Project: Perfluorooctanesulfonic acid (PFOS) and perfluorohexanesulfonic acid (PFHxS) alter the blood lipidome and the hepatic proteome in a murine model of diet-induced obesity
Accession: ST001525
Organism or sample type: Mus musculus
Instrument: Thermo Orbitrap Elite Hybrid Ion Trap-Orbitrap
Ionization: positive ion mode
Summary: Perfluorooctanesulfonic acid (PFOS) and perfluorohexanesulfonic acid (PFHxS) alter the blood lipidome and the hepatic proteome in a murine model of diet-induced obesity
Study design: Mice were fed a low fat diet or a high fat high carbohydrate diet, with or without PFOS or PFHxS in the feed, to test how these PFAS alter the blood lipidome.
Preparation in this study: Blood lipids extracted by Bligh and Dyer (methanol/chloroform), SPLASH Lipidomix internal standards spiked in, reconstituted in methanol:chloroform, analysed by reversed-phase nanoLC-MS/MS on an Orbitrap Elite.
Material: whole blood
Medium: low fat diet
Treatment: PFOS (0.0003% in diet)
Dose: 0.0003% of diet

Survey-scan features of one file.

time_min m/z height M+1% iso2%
3.10 616.140 1.8e3 - -
3.10 1236.360 1.6e3 75 37
3.10 1300.319 1.5e3 - -
3.10 838.216 1.5e3 - -
3.10 1132.291 1.5e3 - -
3.10 550.217 1.3e3 - -
3.10 1160.342 1.3e3 109 -
3.10 412.876 1.2e3 - -
3.10 596.132 1.2e3 - -
3.10 912.236 1.2e3 - -
3.10 689.158 1.2e3 58 -
3.10 1012.304 1.1e3 55 48
3.10 1204.312 1.1e3 89 99
3.10 360.150 1.1e3 - -
3.10 984.275 1.1e3 - -
3.10 907.260 1.0e3 - -
3.10 865.267 1.0e3 - -
3.10 1163.341 9.5e2 - -
3.10 1310.379 8.9e2 - -
3.10 774.253 8.5e2 - -
3.10 915.192 8.4e2 - -
3.10 982.256 8.0e2 - -
3.10 698.255 7.6e2 - -
3.10 984.255 6.8e2 - -
3.14 505.087 6.4e3 - -
3.14 414.270 3.8e3 - -
3.14 601.087 2.1e3 - -
3.14 1299.360 1.9e3 - -
3.14 1057.273 1.9e3 - -
3.14 1154.280 1.9e3 - -
3.14 1302.319 1.2e3 - -
3.14 630.192 9.9e2 - -
3.14 624.236 9.7e2 - -
3.14 1134.270 9.0e2 66 -
3.14 833.241 8.9e2 - -
3.14 564.835 7.0e2 - -
3.20 906.259 1.0e3 - -
3.20 695.155 8.3e2 - -
3.23 1054.296 4.2e3 101 67
3.23 1263.324 2.9e3 - -
